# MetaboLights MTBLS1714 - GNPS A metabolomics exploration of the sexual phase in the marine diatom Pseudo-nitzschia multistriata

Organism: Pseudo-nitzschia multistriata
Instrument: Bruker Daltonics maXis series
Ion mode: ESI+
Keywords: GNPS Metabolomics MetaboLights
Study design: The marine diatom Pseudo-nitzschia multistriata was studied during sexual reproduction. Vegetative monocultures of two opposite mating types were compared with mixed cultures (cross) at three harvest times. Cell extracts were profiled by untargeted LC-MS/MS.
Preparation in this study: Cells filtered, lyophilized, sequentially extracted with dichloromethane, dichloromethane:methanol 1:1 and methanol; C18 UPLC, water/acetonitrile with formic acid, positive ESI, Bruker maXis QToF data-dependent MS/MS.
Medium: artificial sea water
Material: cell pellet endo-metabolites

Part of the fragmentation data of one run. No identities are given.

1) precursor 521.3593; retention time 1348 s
335.161 54
391.225 605
392.227 177
417.275 69
432.299 999
433.303 310
519.436 71
519.472 121

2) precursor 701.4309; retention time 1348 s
90.977 124
226.951 319
362.926 80
629.334 45
633.448 62
698.989 32
701.429 999

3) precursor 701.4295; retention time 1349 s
90.977 102
226.952 328
294.940 30
362.926 81
701.430 999

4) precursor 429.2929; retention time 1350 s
90.977 259
158.964 341
226.952 390
324.246 517
325.251 142
393.316 999
394.319 221

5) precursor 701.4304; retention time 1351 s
90.977 252
158.964 58
226.951 647
294.939 63
362.925 177
629.337 69
699.490 53
701.431 999

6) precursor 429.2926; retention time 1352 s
90.977 129
158.964 185
226.952 201
323.239 30
324.246 566
325.250 137
393.316 999
394.319 243
395.314 53

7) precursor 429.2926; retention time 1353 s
90.977 189
158.964 215
226.952 243
323.238 26
324.246 595
325.251 142
326.254 28
393.316 999
394.319 237
395.315 44

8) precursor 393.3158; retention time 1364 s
323.238 51
324.246 999
325.251 225
326.244 49
393.316 747

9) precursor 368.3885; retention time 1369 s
130.159 20
368.389 999

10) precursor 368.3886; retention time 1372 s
130.159 24
368.389 999

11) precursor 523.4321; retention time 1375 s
267.193 174
521.453 83
523.433 999

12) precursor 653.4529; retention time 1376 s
226.951 45
242.926 46
541.327 90
583.433 59
596.382 999
597.386 373
598.390 115
653.453 415
